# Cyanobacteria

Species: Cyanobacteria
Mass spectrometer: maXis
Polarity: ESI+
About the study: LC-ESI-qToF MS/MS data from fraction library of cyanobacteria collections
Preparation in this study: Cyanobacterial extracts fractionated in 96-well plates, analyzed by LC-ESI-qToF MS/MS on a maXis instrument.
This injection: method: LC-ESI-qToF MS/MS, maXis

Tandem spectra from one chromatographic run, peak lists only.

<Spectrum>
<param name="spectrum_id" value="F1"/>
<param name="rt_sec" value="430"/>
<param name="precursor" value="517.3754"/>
<mz_values>131.086 191.090 201.106 209.124 226.948 249.147 251.127 265.916 354.114 355.186 385.859 421.738 454.158 455.839 513.192 514.772 515.305 517.373</mz_values>
<intensity_values>6.8 5.9 7.6 7.0 6.5 6.8 7.7 6.2 6.2 7.7 7.9 5.7 6.0 5.7 7.3 5.9 5.7 100.0</intensity_values>
</Spectrum>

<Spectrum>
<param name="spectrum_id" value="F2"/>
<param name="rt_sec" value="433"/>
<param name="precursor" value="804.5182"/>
<mz_values>194.117 212.129 228.160 229.161 297.217 298.219 325.211 326.217 331.198 438.295 439.303 444.247 539.338 683.431 740.490 786.495 802.496 804.511</mz_values>
<intensity_values>4.0 2.8 7.3 2.6 35.4 5.4 22.1 3.1 3.9 36.0 6.5 4.1 2.6 3.0 3.3 2.3 94.5 100.0</intensity_values>
</Spectrum>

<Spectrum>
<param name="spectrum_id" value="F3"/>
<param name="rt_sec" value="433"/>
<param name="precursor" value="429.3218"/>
<mz_values>90.980 139.135 145.098 182.024 221.109 221.129 303.152 310.203 315.227 316.237 355.148 361.249 362.244 381.710 391.214 421.762 427.236 429.319</mz_values>
<intensity_values>5.3 5.3 5.8 5.6 5.6 6.6 6.0 6.9 8.9 7.2 5.6 6.5 5.3 6.2 5.2 5.5 5.8 100.0</intensity_values>
</Spectrum>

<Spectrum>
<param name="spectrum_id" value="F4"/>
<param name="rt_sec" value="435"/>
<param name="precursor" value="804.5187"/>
<mz_values>184.133 194.117 212.125 228.159 297.217 298.217 325.211 326.210 438.296 439.295 440.302 481.307 539.347 683.435 684.426 740.467 802.492 804.509</mz_values>
<intensity_values>1.7 4.7 1.7 10.9 28.5 3.1 15.9 2.5 23.0 4.6 1.9 1.7 2.7 3.8 3.3 1.8 37.8 100.0</intensity_values>
</Spectrum>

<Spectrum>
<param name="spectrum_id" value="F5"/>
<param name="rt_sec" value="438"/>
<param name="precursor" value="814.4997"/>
<mz_values>193.056 347.193 358.954 363.182 387.236 444.253 692.368 695.433 696.443 713.472 753.492 770.465 771.481 796.472 806.734 812.476 812.522 814.493</mz_values>
<intensity_values>1.5 1.5 1.5 1.5 1.6 2.7 1.6 4.9 3.3 1.5 1.6 1.8 2.3 2.3 2.2 2.8 2.6 100.0</intensity_values>
</Spectrum>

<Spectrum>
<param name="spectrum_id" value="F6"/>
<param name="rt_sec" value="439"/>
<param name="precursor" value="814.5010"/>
<mz_values>434.225 452.237 600.356 690.368 691.371 695.432 696.443 697.431 713.441 752.489 753.495 770.479 796.480 797.473 798.493 812.487 812.513 814.493</mz_values>
<intensity_values>1.1 0.8 0.9 1.6 0.9 3.8 1.1 0.8 0.9 2.6 1.3 1.1 1.4 0.8 1.2 1.0 1.0 100.0</intensity_values>
</Spectrum>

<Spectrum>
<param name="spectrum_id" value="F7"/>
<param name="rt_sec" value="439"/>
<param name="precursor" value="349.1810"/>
<mz_values>164.015 185.130 199.017 206.124 223.111 235.054 236.135 267.102 289.171 320.894 334.680 335.226 349.177</mz_values>
<intensity_values>11.7 8.3 7.1 9.5 8.9 7.7 6.9 7.7 7.9 8.1 9.7 8.3 100.0</intensity_values>
</Spectrum>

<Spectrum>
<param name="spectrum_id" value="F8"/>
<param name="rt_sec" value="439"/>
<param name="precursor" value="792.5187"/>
<mz_values>163.147 180.101 181.105 198.116 214.141 283.200 284.207 293.190 297.218 311.196 312.196 394.263 424.279 425.282 438.298 655.747 719.321 792.510</mz_values>
<intensity_values>10.2 9.0 12.8 12.8 24.3 34.3 11.7 9.8 15.3 39.4 16.4 9.2 65.1 11.3 13.2 11.5 10.5 100.0</intensity_values>
</Spectrum>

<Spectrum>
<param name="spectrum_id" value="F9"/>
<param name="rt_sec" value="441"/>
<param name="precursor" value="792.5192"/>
<mz_values>170.118 198.115 212.127 214.144 243.160 283.202 285.221 311.196 312.200 326.223 424.281 425.286 427.282 525.326 637.793 675.541 790.575 792.511</mz_values>
<intensity_values>3.2 3.3 3.1 14.9 3.1 23.4 2.7 19.3 4.4 2.7 29.0 9.5 3.3 2.5 2.6 2.4 2.4 100.0</intensity_values>
</Spectrum>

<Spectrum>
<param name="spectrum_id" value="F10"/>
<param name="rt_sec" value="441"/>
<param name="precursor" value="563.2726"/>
<mz_values>145.104 204.107 222.127 252.244 271.065 282.284 288.136 338.166 390.269 422.237 448.220 449.225 450.222 520.349 561.269 561.391 561.484 563.267</mz_values>
<intensity_values>12.2 10.0 11.2 9.3 7.9 9.1 9.1 7.9 10.3 8.8 100.0 36.7 73.1 8.6 71.6 26.3 8.9 47.5</intensity_values>
</Spectrum>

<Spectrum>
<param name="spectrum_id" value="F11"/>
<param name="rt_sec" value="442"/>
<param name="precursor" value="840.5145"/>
<mz_values>220.029 225.092 226.956 313.214 347.199 352.224 445.126 466.248 585.308 702.872 721.443 775.852 779.491 804.378 822.479 824.504 837.498 840.507</mz_values>
<intensity_values>2.3 2.2 2.3 2.3 2.5 2.5 2.5 2.5 2.2 2.6 3.6 2.6 2.4 2.3 4.8 3.0 2.6 100.0</intensity_values>
</Spectrum>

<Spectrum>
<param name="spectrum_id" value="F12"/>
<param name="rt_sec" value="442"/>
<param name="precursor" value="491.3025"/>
<mz_values>123.116 147.116 153.057 168.078 191.075 240.992 254.134 260.086 291.124 306.132 308.187 323.333 329.692 376.308 422.927 431.827 489.299 491.297</mz_values>
<intensity_values>3.3 3.1 3.7 3.5 3.7 3.7 3.2 3.4 3.2 4.4 3.4 3.6 4.1 4.2 3.1 3.2 5.0 100.0</intensity_values>
</Spectrum>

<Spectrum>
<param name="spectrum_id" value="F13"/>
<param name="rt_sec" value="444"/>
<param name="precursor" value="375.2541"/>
<mz_values>129.072 173.127 202.990 204.112 217.123 223.081 246.081 249.103 253.989 288.948 297.248 300.321 302.235 312.106 336.211 336.248 373.227 375.254</mz_values>
<intensity_values>5.9 5.4 6.9 7.2 4.9 5.8 5.4 5.5 5.8 8.2 6.8 6.8 6.2 6.4 5.6 5.8 4.1 100.0</intensity_values>
</Spectrum>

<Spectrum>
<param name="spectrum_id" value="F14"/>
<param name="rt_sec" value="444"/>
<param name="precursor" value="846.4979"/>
<mz_values>143.113 226.972 228.152 264.105 291.124 311.186 387.131 429.721 728.412 747.794 761.732 774.247 777.657 798.455 842.515 843.518 844.487 846.486</mz_values>
<intensity_values>7.1 8.1 8.3 8.9 7.0 9.3 7.8 7.0 10.8 8.9 9.1 8.4 7.3 11.6 26.5 23.8 100.0 33.8</intensity_values>
</Spectrum>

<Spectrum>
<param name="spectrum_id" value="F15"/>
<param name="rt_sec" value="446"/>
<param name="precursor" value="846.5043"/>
<mz_values>168.817 189.078 226.960 302.176 349.180 449.235 497.147 507.420 607.757 706.372 724.445 800.504 812.421 842.520 842.968 843.413 843.494 844.483</mz_values>
<intensity_values>9.6 8.8 14.0 8.6 9.0 11.4 9.9 14.0 11.6 8.8 9.0 9.2 8.8 30.3 9.6 9.2 12.9 100.0</intensity_values>
</Spectrum>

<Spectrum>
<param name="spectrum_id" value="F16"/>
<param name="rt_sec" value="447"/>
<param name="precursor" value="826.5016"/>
<mz_values>579.332 613.381 644.385 688.383 704.382 705.384 707.433 708.439 764.492 765.504 766.516 782.472 783.469 808.478 809.480 822.526 824.509 826.493</mz_values>
<intensity_values>0.8 1.0 0.8 0.8 2.0 1.0 4.6 1.1 2.1 0.7 1.0 1.8 0.8 2.1 1.5 0.8 1.4 100.0</intensity_values>
</Spectrum>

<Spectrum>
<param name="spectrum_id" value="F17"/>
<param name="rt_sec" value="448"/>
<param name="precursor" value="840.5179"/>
<mz_values>302.171 626.381 702.416 702.870 718.397 719.399 721.446 722.444 723.454 727.409 778.506 779.518 796.490 822.502 823.505 838.505 840.508</mz_values>
<intensity_values>0.5 0.9 0.8 0.5 1.5 0.7 2.8 1.0 1.0 0.6 2.5 1.0 1.1 1.0 1.1 0.6 100.0</intensity_values>
</Spectrum>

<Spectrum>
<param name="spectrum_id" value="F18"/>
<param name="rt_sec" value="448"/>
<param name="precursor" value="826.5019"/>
<mz_values>448.241 612.361 613.368 643.376 679.441 704.379 705.389 707.434 708.440 764.491 765.492 782.464 783.476 784.478 809.481 810.491 824.520 826.490</mz_values>
<intensity_values>2.2 1.6 1.5 1.6 2.0 2.4 1.4 5.9 2.5 5.8 1.9 1.8 2.9 1.7 1.7 1.5 1.7 100.0</intensity_values>
</Spectrum>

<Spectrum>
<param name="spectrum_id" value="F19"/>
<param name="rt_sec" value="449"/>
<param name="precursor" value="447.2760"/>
<mz_values>114.090 149.095 153.053 168.080 189.124 215.112 222.896 226.952 291.157 292.160 304.181 317.185 331.182 343.254 366.203 418.172 436.072 447.270</mz_values>
<intensity_values>6.4 6.4 10.6 7.9 7.0 6.4 6.9 12.3 9.6 9.6 5.9 7.4 6.4 6.7 7.5 7.0 7.0 100.0</intensity_values>
</Spectrum>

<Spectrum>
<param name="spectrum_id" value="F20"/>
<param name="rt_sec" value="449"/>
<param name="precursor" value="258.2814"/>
<mz_values>129.090 144.999 158.964 189.979 231.176 239.185 256.220 256.269 256.303</mz_values>
<intensity_values>68.7 73.2 68.7 52.3 70.2 73.2 62.7 88.1 100.0</intensity_values>
</Spectrum>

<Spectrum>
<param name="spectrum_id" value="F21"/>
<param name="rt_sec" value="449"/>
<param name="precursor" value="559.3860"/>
<mz_values>88.102 147.998 190.100 209.020 222.133 259.194 291.168 300.192 315.154 316.194 363.212 399.230 424.904 430.211 478.281 557.219 557.299 559.378</mz_values>
<intensity_values>7.3 10.1 14.8 7.5 7.3 8.2 7.8 9.3 7.5 8.2 7.7 8.2 10.3 8.2 9.5 9.3 10.1 100.0</intensity_values>
</Spectrum>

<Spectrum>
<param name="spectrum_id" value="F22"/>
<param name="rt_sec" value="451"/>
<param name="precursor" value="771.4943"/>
<mz_values>201.046 338.210 345.217 403.809 423.190 447.258 601.380 630.067 661.372 662.381 663.392 672.408 672.762 673.421 753.462 768.177 769.189 771.487</mz_values>
<intensity_values>8.2 9.8 8.6 7.3 9.0 11.4 9.4 7.9 35.0 13.0 11.6 16.2 7.1 10.0 7.4 7.3 8.7 100.0</intensity_values>
</Spectrum>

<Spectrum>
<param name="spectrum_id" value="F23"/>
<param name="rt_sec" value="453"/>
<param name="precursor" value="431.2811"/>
<mz_values>133.086 151.058 184.042 210.193 221.941 226.950 250.767 335.143 345.279 349.217 410.980 413.038 428.738 429.244 429.283 429.319 429.375 431.278</mz_values>
<intensity_values>3.6 3.5 3.3 4.0 3.8 13.0 3.8 3.6 4.0 3.8 3.4 3.3 8.4 6.8 3.4 14.6 3.9 100.0</intensity_values>
</Spectrum>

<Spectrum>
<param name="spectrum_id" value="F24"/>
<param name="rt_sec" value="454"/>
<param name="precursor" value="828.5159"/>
<mz_values>420.912 546.313 614.378 645.371 666.197 679.447 704.391 707.436 710.457 766.513 767.504 782.487 784.467 808.494 824.446 825.517 826.493 828.507</mz_values>
<intensity_values>2.0 1.6 1.7 1.5 1.8 1.6 3.8 3.6 4.0 2.0 1.6 1.8 1.5 2.1 1.6 2.2 49.2 100.0</intensity_values>
</Spectrum>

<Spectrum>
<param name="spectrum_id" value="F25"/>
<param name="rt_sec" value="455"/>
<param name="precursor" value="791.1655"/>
<mz_values>158.970 197.073 216.920 283.218 311.210 351.273 373.215 395.101 427.142 438.312 484.246 489.191 516.299 676.231 676.412 689.347 690.644 787.489</mz_values>
<intensity_values>93.5 72.1 80.4 95.1 78.7 83.6 82.0 68.9 70.5 100.0 80.4 67.2 72.1 78.7 72.1 91.8 65.6 85.3</intensity_values>
</Spectrum>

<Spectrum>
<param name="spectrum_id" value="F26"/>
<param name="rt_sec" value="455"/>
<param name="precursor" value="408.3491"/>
<mz_values>147.107 160.131 207.054 216.024 220.148 234.173 287.691 303.234 309.684 325.140 339.250 340.682 348.280 350.240 350.898 406.203 406.260 408.345</mz_values>
<intensity_values>5.0 4.4 4.5 4.1 5.2 4.4 4.3 10.5 5.1 4.4 4.4 5.5 4.2 5.5 4.5 4.4 4.3 100.0</intensity_values>
</Spectrum>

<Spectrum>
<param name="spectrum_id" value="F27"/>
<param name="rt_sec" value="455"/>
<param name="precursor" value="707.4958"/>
<mz_values>120.024 183.073 184.070 184.142 220.931 236.129 239.928 243.098 317.101 319.231 414.044 421.161 422.257 440.895 563.950 704.252 705.309 707.492</mz_values>
<intensity_values>9.5 8.9 8.3 10.4 8.5 10.8 8.3 7.9 7.9 8.7 11.4 7.9 8.1 8.5 8.9 8.3 7.9 100.0</intensity_values>
</Spectrum>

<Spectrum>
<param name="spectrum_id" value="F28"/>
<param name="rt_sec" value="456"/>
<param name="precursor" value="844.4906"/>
<mz_values>144.932 376.220 563.226 570.994 624.309 639.765 646.358 718.390 721.442 727.401 728.413 745.414 770.186 791.195 840.508 841.504 842.515 844.482</mz_values>
<intensity_values>4.6 5.6 4.8 4.7 5.5 4.6 5.9 6.4 6.1 11.1 8.6 8.6 4.7 5.0 20.5 15.0 17.8 100.0</intensity_values>
</Spectrum>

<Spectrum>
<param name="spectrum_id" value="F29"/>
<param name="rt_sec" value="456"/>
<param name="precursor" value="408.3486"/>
<mz_values>184.070 195.122 203.906 211.207 242.915 259.047 266.185 277.284 281.238 282.277 285.221 328.057 342.266 350.229 357.895 396.990 406.320 408.346</mz_values>
<intensity_values>4.6 5.2 4.6 4.7 4.9 4.6 4.6 4.8 4.2 4.6 4.4 5.9 5.2 4.2 4.9 4.1 5.0 100.0</intensity_values>
</Spectrum>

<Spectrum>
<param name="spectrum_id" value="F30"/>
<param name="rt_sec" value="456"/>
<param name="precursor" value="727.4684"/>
<mz_values>96.086 178.135 234.108 237.114 291.195 301.155 376.245 376.274 376.315 377.320 404.348 408.356 477.668 491.883 517.322 614.377 615.369 727.463</mz_values>
<intensity_values>7.2 8.1 10.5 8.8 9.5 9.0 7.4 7.4 38.3 10.3 7.6 8.6 8.4 7.9 11.0 52.2 16.2 100.0</intensity_values>
</Spectrum>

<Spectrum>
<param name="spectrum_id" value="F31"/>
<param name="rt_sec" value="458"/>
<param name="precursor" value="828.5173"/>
<mz_values>228.157 290.176 365.205 376.323 425.215 426.217 648.372 704.390 705.388 707.431 709.447 710.441 766.507 767.528 810.505 811.507 826.495 828.511</mz_values>
<intensity_values>2.1 3.9 3.3 2.3 16.4 4.2 2.2 7.6 2.9 2.2 5.5 3.9 5.6 2.2 2.5 2.4 21.9 100.0</intensity_values>
</Spectrum>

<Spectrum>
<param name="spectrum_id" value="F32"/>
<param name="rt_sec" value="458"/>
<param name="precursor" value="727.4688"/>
<mz_values>151.131 155.067 177.045 267.167 290.185 323.108 325.234 341.263 362.917 375.248 376.316 377.319 425.213 461.786 518.462 614.380 615.383 725.451</mz_values>
<intensity_values>10.9 10.7 13.3 12.0 13.0 13.8 11.5 17.7 15.4 16.7 91.2 27.4 22.4 11.2 11.2 100.0 14.3 12.0</intensity_values>
</Spectrum>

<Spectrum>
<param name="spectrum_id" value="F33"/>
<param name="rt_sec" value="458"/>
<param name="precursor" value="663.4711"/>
<mz_values>170.091 226.950 262.151 263.119 303.183 339.155 377.317 404.945 425.219 429.094 434.184 447.295 450.521 477.294 511.466 628.409 661.326 663.466</mz_values>
<intensity_values>6.5 10.8 8.0 6.3 6.5 6.7 7.5 6.7 10.6 6.7 6.5 7.3 7.0 7.0 6.7 6.7 6.5 100.0</intensity_values>
</Spectrum>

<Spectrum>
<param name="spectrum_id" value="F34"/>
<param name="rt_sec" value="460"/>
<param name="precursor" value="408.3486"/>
<mz_values>135.124 160.956 185.084 188.108 253.095 263.119 270.315 273.179 273.255 291.039 303.227 362.697 369.686 405.258 406.172 406.266 406.327 408.345</mz_values>
<intensity_values>4.6 4.0 4.2 4.2 4.1 4.2 4.0 4.7 4.7 4.8 7.4 4.5 4.9 22.6 4.1 13.3 63.2 100.0</intensity_values>
</Spectrum>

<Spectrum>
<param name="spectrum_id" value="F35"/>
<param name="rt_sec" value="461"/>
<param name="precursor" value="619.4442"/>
<mz_values>158.964 183.121 195.072 221.879 226.949 241.132 267.118 281.175 283.121 301.218 337.179 361.247 381.216 468.693 474.208 503.227 617.375 619.435</mz_values>
<intensity_values>5.8 7.0 7.3 7.5 6.7 6.0 6.7 6.8 5.8 7.5 6.0 7.5 5.8 7.8 7.2 8.2 10.0 100.0</intensity_values>
</Spectrum>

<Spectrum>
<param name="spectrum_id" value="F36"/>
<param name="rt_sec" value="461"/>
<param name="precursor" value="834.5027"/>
<mz_values>228.217 229.165 234.100 399.179 534.294 616.388 693.376 711.453 768.510 785.487 812.505 816.566 829.511 830.513 831.230 831.517 832.499 834.502</mz_values>
<intensity_values>6.2 5.2 4.7 4.7 6.4 7.4 6.7 7.1 11.7 6.0 5.1 4.7 5.9 100.0 5.2 72.3 41.1 10.0</intensity_values>
</Spectrum>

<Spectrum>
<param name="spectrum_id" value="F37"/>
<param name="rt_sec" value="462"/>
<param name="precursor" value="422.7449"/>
<mz_values>97.131 99.047 142.093 242.106 263.108 325.172 326.883 353.185 355.219 365.180 372.223 387.761 391.238 407.336 413.732 419.223 420.143 422.741</mz_values>
<intensity_values>4.4 5.1 5.1 5.0 5.2 4.5 5.0 5.2 5.8 4.9 6.2 4.5 5.0 4.7 5.0 6.5 4.8 100.0</intensity_values>
</Spectrum>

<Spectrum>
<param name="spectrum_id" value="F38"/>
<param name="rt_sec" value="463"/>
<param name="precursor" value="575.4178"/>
<mz_values>135.002 166.089 197.091 204.080 248.095 277.165 412.243 413.177 423.251 482.745 501.015 527.744 539.355 541.363 544.328 572.451 573.353 575.411</mz_values>
<intensity_values>7.4 10.9 15.7 7.8 9.6 6.7 7.6 6.5 6.8 7.6 9.1 6.7 7.6 7.4 7.4 6.7 7.6 100.0</intensity_values>
</Spectrum>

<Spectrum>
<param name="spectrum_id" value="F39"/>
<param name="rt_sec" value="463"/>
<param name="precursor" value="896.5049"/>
<mz_values>226.949 314.907 317.200 331.190 406.340 590.167 657.155 726.342 727.522 802.449 803.436 813.839 828.508 829.508 830.517 831.499 842.037 894.463</mz_values>
<intensity_values>8.6 7.3 7.5 7.3 8.0 7.6 7.1 8.2 7.3 7.5 12.7 7.5 100.0 59.1 32.6 10.8 7.3 10.8</intensity_values>
</Spectrum>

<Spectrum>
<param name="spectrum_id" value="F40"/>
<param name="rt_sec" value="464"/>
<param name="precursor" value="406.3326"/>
<mz_values>166.081 168.147 182.137 196.129 222.184 223.191 250.179 273.694 274.701 297.218 298.223 298.696 307.063 321.193 325.207 344.745 375.213 406.329</mz_values>
<intensity_values>5.6 5.3 7.1 5.2 13.2 8.7 12.0 8.6 5.3 10.5 5.1 5.2 5.4 5.2 5.9 5.2 6.9 100.0</intensity_values>
</Spectrum>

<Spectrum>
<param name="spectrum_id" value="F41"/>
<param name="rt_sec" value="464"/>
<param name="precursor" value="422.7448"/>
<mz_values>166.131 202.936 222.189 223.188 229.156 240.153 250.168 299.132 322.897 366.223 372.212 372.723 375.235 377.189 386.250 419.186 421.235 422.739</mz_values>
<intensity_values>3.9 3.7 4.0 4.4 3.8 3.9 3.9 4.4 3.6 5.9 5.2 4.5 3.7 3.8 4.1 5.3 5.5 100.0</intensity_values>
</Spectrum>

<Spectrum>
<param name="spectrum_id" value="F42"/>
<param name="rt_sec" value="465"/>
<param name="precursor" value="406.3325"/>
<mz_values>117.066 120.066 186.079 206.061 222.185 250.181 264.105 273.700 297.217 300.220 325.213 326.221 334.086 364.994 371.053 381.279 392.814 406.330</mz_values>
<intensity_values>1.8 3.8 1.8 1.9 3.8 3.1 2.1 4.0 2.2 2.2 2.2 1.8 1.8 1.8 1.8 2.1 1.9 100.0</intensity_values>
</Spectrum>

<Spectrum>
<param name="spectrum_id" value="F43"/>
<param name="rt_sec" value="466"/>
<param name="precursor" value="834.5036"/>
<mz_values>175.072 226.951 353.211 473.151 489.265 595.444 650.407 707.420 710.452 711.460 712.449 769.540 770.501 829.505 830.513 831.518 832.486 834.499</mz_values>
<intensity_values>7.6 11.0 8.8 7.3 8.0 8.0 7.3 8.0 8.3 14.6 9.6 9.1 9.6 9.9 100.0 62.4 36.9 46.0</intensity_values>
</Spectrum>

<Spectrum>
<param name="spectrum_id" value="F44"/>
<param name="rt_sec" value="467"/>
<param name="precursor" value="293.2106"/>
<mz_values>53.985 95.084 126.098 140.966 158.963 189.169 190.084 208.158 226.954 232.025 257.149 265.151 269.081 279.915 287.330 291.158 291.198 293.209</mz_values>
<intensity_values>3.9 6.9 4.2 3.7 7.2 3.8 3.6 3.3 7.7 3.3 3.9 3.5 4.8 4.1 4.0 4.2 8.3 100.0</intensity_values>
</Spectrum>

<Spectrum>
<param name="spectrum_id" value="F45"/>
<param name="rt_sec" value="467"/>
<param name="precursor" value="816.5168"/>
<mz_values>183.108 224.215 235.106 289.202 292.187 301.197 315.174 405.272 690.384 697.445 698.446 717.476 723.460 731.367 767.395 772.459 814.502 816.508</mz_values>
<intensity_values>4.2 3.8 4.0 4.0 6.1 4.5 3.9 3.7 6.6 6.2 6.4 4.1 4.5 3.9 3.8 4.4 13.6 100.0</intensity_values>
</Spectrum>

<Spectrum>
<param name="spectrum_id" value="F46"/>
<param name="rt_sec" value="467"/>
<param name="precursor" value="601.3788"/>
<mz_values>141.089 155.069 169.105 175.151 275.177 293.220 313.177 337.164 356.192 491.286 523.292 531.226 569.348 570.352 571.355 599.320 599.410 601.373</mz_values>
<intensity_values>3.8 4.5 3.8 9.0 5.9 5.8 4.7 3.9 3.8 4.0 5.1 3.9 70.0 41.8 9.0 7.4 12.5 100.0</intensity_values>
</Spectrum>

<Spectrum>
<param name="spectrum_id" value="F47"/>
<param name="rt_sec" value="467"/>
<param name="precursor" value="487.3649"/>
<mz_values>118.113 201.041 216.923 224.105 230.983 288.914 326.103 361.238 372.301 374.308 376.865 441.309 487.362</mz_values>
<intensity_values>7.3 9.8 8.9 7.7 9.1 7.7 7.5 5.8 11.8 9.1 8.9 10.8 100.0</intensity_values>
</Spectrum>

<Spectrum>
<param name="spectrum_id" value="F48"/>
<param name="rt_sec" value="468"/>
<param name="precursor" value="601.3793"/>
<mz_values>98.108 148.135 153.057 163.108 175.151 176.157 186.093 207.103 209.118 255.180 275.158 283.165 569.346 570.354 571.341 599.357 599.376 601.372</mz_values>
<intensity_values>10.0 9.8 18.6 10.5 14.2 12.6 10.0 11.6 10.5 11.9 9.8 11.6 83.0 56.6 22.4 11.6 10.0 100.0</intensity_values>
</Spectrum>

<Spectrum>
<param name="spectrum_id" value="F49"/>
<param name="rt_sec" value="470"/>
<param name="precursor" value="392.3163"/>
<mz_values>136.077 137.059 164.074 192.134 220.165 220.937 221.174 222.177 250.178 251.179 262.178 290.206 291.221 374.300 375.295 390.266 390.291 392.312</mz_values>
<intensity_values>7.0 12.7 6.8 9.1 14.9 7.5 52.4 11.9 23.3 10.0 7.0 11.8 7.7 27.8 12.6 10.7 7.9 100.0</intensity_values>
</Spectrum>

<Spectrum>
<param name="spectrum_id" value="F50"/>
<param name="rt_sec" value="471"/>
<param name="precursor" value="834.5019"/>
<mz_values>158.965 226.962 371.165 371.341 449.821 470.220 538.253 648.366 715.409 716.399 718.404 719.426 733.418 734.413 830.516 831.381 831.511 832.482</mz_values>
<intensity_values>12.5 12.5 7.3 5.9 7.5 5.8 5.7 9.6 6.9 7.3 5.7 5.8 10.3 5.7 26.8 5.8 15.9 100.0</intensity_values>
</Spectrum>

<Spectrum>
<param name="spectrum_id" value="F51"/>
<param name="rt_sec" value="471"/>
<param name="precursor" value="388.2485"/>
<mz_values>149.098 155.052 167.181 262.176 263.187 267.089 274.085 276.246 289.212 317.200 323.230 323.950 331.085 348.860 351.251 374.306 375.279 388.245</mz_values>
<intensity_values>3.4 3.8 3.4 13.8 3.9 3.2 3.2 3.2 3.5 3.4 3.2 3.8 3.4 3.4 3.8 6.1 3.6 100.0</intensity_values>
</Spectrum>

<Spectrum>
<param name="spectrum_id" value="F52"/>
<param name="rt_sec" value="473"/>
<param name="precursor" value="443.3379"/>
<mz_values>158.967 186.013 218.009 220.931 233.960 251.126 267.128 288.922 321.094 331.179 344.147 393.813 418.222 424.718 425.227 441.012 441.273 443.336</mz_values>
<intensity_values>6.8 7.0 7.6 7.6 7.0 8.3 7.0 8.1 7.3 7.3 7.0 7.6 7.3 8.6 7.8 9.7 7.5 100.0</intensity_values>
</Spectrum>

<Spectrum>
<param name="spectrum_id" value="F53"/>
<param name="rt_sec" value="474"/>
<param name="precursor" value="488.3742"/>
<mz_values>123.143 137.057 153.056 167.065 175.136 219.062 223.144 227.100 374.302 375.307 376.305 377.326 422.261 428.126 449.783 451.304 453.797 485.359</mz_values>
<intensity_values>5.4 4.7 5.1 5.0 5.7 5.1 7.5 5.1 100.0 30.4 4.9 5.0 5.5 5.4 5.3 7.2 6.0 8.4</intensity_values>
</Spectrum>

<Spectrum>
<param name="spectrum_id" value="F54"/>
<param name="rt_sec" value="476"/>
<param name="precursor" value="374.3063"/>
<mz_values>133.085 155.109 205.057 221.002 226.956 251.101 263.113 266.871 288.910 296.329 306.202 333.040 333.247 350.725 372.158 372.193 372.314 374.303</mz_values>
<intensity_values>2.2 2.3 2.7 3.3 2.2 2.3 2.6 2.5 2.5 2.1 2.5 2.2 2.1 2.2 2.5 2.2 2.5 100.0</intensity_values>
</Spectrum>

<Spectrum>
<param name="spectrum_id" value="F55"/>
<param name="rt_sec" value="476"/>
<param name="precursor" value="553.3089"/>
<mz_values>143.022 166.088 170.037 171.020 173.018 202.063 203.066 204.060 408.235 409.232 410.229 440.256 441.261 442.253 443.254 521.274 522.278 523.284</mz_values>
<intensity_values>6.5 10.6 4.8 26.4 12.0 67.1 12.4 17.2 11.5 9.1 9.2 100.0 29.1 27.6 9.1 4.7 5.2 7.3</intensity_values>
</Spectrum>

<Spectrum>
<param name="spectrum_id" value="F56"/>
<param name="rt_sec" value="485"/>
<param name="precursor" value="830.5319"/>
<mz_values>226.951 353.163 441.133 466.245 560.947 628.863 709.456 710.459 711.465 729.473 768.527 784.493 810.523 826.489 827.506 828.296 828.508 830.523</mz_values>
<intensity_values>7.5 4.3 4.1 5.5 3.7 5.7 7.2 4.4 7.1 3.7 6.1 4.8 4.9 5.4 5.9 6.0 78.8 100.0</intensity_values>
</Spectrum>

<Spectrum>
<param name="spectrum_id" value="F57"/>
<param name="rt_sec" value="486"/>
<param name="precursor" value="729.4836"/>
<mz_values>149.059 170.071 204.117 210.150 234.115 252.877 253.054 288.927 292.191 439.154 481.208 484.132 490.256 585.323 616.395 617.395 618.391 729.477</mz_values>
<intensity_values>6.7 8.0 7.1 7.7 7.1 7.1 6.5 6.2 7.6 6.8 6.4 6.2 6.2 8.9 36.0 27.5 17.7 100.0</intensity_values>
</Spectrum>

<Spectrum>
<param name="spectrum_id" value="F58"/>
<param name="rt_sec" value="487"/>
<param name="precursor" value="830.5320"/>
<mz_values>171.038 226.951 292.183 523.105 671.380 704.378 711.462 712.484 713.244 744.717 761.787 768.525 769.523 784.498 787.498 827.496 828.507 830.522</mz_values>
<intensity_values>4.1 3.3 3.4 3.0 3.2 3.6 5.2 3.6 4.3 3.5 3.6 3.0 3.7 3.8 4.6 4.4 37.5 100.0</intensity_values>
</Spectrum>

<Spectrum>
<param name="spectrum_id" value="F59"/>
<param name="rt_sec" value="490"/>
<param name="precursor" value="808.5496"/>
<mz_values>158.960 194.117 212.128 224.199 226.950 228.160 229.160 297.218 298.224 325.214 326.215 438.297 439.299 440.307 540.350 695.465 806.529 808.544</mz_values>
<intensity_values>3.1 6.5 4.2 2.0 2.5 8.5 2.2 21.8 5.8 12.8 4.8 24.6 7.1 1.7 1.8 1.8 2.7 100.0</intensity_values>
</Spectrum>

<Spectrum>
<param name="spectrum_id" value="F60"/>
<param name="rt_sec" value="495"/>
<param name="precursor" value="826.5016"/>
<mz_values>122.926 139.147 238.066 265.151 375.294 388.899 472.346 537.265 556.887 661.374 704.393 705.710 729.468 786.500 812.502 823.541 824.537 826.497</mz_values>
<intensity_values>69.7 77.3 65.1 66.7 65.1 66.7 68.2 71.2 71.2 72.7 83.3 66.7 83.3 94.0 84.8 98.5 100.0 71.2</intensity_values>
</Spectrum>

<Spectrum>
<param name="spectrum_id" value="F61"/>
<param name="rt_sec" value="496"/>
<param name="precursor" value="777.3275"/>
<mz_values>154.087 226.954 421.169 481.192 503.200 594.439 630.766 639.866 679.251 716.791 732.367 739.321 773.437 774.305 774.815 775.306 775.614 777.326</mz_values>
<intensity_values>9.1 17.0 10.4 12.8 10.0 8.5 10.0 8.5 8.7 8.9 8.9 9.1 12.6 10.4 10.7 20.6 9.6 100.0</intensity_values>
</Spectrum>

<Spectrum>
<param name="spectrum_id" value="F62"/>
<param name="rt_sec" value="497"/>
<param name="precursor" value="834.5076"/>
<mz_values>166.130 194.122 226.951 452.216 479.253 552.269 651.383 708.359 709.359 712.463 717.413 735.423 736.422 814.520 830.525 831.524 832.532 834.498</mz_values>
<intensity_values>1.4 1.4 2.8 3.6 1.5 1.8 2.3 2.4 1.7 1.8 3.3 5.1 1.5 1.9 14.7 12.8 5.3 100.0</intensity_values>
</Spectrum>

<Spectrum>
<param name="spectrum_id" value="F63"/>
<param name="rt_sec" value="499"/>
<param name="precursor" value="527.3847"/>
<mz_values>133.085 135.048 138.051 284.184 310.157 339.181 344.217 370.904 398.769 430.914 433.744 441.225 524.311 524.595 525.308 525.387 527.383</mz_values>
<intensity_values>5.8 7.5 5.9 5.6 5.4 5.8 7.2 8.7 5.4 6.1 7.2 5.6 9.8 4.8 5.9 10.4 100.0</intensity_values>
</Spectrum>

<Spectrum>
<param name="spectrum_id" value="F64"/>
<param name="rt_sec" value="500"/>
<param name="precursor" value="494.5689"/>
<mz_values>158.970 179.101 226.952 236.885 242.294 243.272 267.112 276.890 281.152 288.921 329.201 352.199 374.381 390.824 424.911 460.401 492.332 494.564</mz_values>
<intensity_values>7.1 7.3 12.0 6.3 9.0 8.3 8.2 6.6 8.5 18.3 6.4 6.6 6.4 8.3 6.8 7.0 8.5 100.0</intensity_values>
</Spectrum>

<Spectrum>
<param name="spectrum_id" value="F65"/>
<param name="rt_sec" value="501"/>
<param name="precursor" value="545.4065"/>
<mz_values>107.069 135.050 226.956 263.121 282.897 288.931 293.131 313.211 339.155 368.428 373.188 424.267 431.263 467.277 542.834 543.275 543.354 545.402</mz_values>
<intensity_values>11.5 9.1 9.3 9.9 7.9 8.3 9.3 8.7 8.1 8.5 8.3 9.1 7.7 9.5 9.1 8.1 12.5 100.0</intensity_values>
</Spectrum>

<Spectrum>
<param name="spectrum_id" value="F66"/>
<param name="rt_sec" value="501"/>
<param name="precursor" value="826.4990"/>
<mz_values>158.959 159.080 206.061 290.923 291.120 326.226 448.273 531.289 572.161 581.716 627.412 680.082 706.377 711.468 762.434 786.506 816.350 826.490</mz_values>
<intensity_values>32.6 29.9 38.9 38.9 30.6 34.0 61.1 33.3 34.0 33.3 29.2 29.2 32.6 41.0 43.8 43.8 34.7 100.0</intensity_values>
</Spectrum>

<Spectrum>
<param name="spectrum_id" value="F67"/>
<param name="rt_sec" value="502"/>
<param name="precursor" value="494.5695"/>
<mz_values>97.111 115.040 125.063 145.103 161.097 177.132 226.951 242.282 243.294 260.205 278.130 288.924 330.093 357.139 491.328 492.304 492.400 494.564</mz_values>
<intensity_values>6.8 6.4 6.0 5.7 6.0 5.5 9.3 5.7 6.1 6.0 6.3 6.9 6.0 6.3 6.8 5.2 5.8 100.0</intensity_values>
</Spectrum>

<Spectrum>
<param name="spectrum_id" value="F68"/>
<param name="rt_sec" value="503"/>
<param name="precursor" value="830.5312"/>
<mz_values>226.953 361.156 395.339 430.922 561.301 563.945 704.380 711.458 714.408 717.419 726.267 768.451 768.530 769.522 786.496 827.484 828.524 830.523</mz_values>
<intensity_values>6.4 6.1 7.6 6.0 6.4 6.0 7.6 12.0 7.0 8.7 6.4 6.0 6.1 7.8 6.3 9.3 9.6 100.0</intensity_values>
</Spectrum>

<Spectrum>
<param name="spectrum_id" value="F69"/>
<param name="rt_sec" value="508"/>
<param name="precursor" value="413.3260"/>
<mz_values>95.078 131.054 137.096 175.950 195.884 258.910 263.129 266.182 277.145 278.907 313.204 366.292 372.243 381.353 393.856 410.283 411.297 413.321</mz_values>
<intensity_values>7.1 6.5 7.9 6.8 6.5 6.7 7.4 7.6 7.6 6.8 6.7 7.7 6.5 6.8 7.6 7.4 11.5 100.0</intensity_values>
</Spectrum>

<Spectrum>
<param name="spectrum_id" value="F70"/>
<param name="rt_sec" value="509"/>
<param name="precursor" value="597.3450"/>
<mz_values>158.034 199.093 216.081 281.139 291.097 292.259 293.264 311.923 383.163 405.218 429.226 449.163 452.192 485.214 494.576 529.672 569.418 597.342</mz_values>
<intensity_values>1.0 0.9 1.1 0.9 1.1 1.8 1.2 0.9 0.9 1.0 0.8 1.0 0.9 0.9 0.8 0.9 1.0 100.0</intensity_values>
</Spectrum>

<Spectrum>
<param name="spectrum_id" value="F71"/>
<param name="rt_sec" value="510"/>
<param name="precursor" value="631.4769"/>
<mz_values>158.962 197.093 226.952 230.938 253.238 264.115 323.234 325.269 327.228 328.234 329.235 332.162 345.237 430.911 486.799 496.322 553.328 631.474</mz_values>
<intensity_values>21.7 7.4 11.5 7.2 7.8 8.3 8.3 9.5 100.0 25.3 17.7 8.3 12.7 7.4 8.0 8.8 7.6 20.8</intensity_values>
</Spectrum>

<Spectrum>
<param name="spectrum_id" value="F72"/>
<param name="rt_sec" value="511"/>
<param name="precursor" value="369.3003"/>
<mz_values>95.971 185.087 187.143 220.937 266.156 271.105 292.944 302.878 314.339 326.930 327.230 328.235 329.232 345.233 350.677 351.271 367.154 369.299</mz_values>
<intensity_values>5.8 6.1 6.1 6.8 4.9 5.5 4.5 6.1 5.2 5.4 100.0 12.9 9.7 12.7 4.5 5.4 5.2 88.4</intensity_values>
</Spectrum>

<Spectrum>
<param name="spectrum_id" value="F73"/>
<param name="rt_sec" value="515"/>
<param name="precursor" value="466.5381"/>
<mz_values>134.997 135.050 184.038 191.114 240.202 240.264 242.279 279.190 302.099 333.268 400.807 404.285 419.737 464.300 466.532</mz_values>
<intensity_values>6.3 6.0 6.8 7.6 5.4 6.3 5.6 6.7 6.7 6.2 6.2 7.3 6.0 5.9 100.0</intensity_values>
</Spectrum>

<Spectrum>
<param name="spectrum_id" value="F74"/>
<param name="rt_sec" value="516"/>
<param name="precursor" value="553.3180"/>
<mz_values>162.942 202.063 227.142 236.163 260.093 276.936 303.122 304.133 319.110 327.304 377.201 431.265 441.346 442.196 530.780 550.386 551.395 553.312</mz_values>
<intensity_values>5.5 4.0 3.9 4.9 5.9 4.1 7.0 4.8 5.4 4.8 4.6 4.0 4.6 4.0 4.1 5.2 4.5 100.0</intensity_values>
</Spectrum>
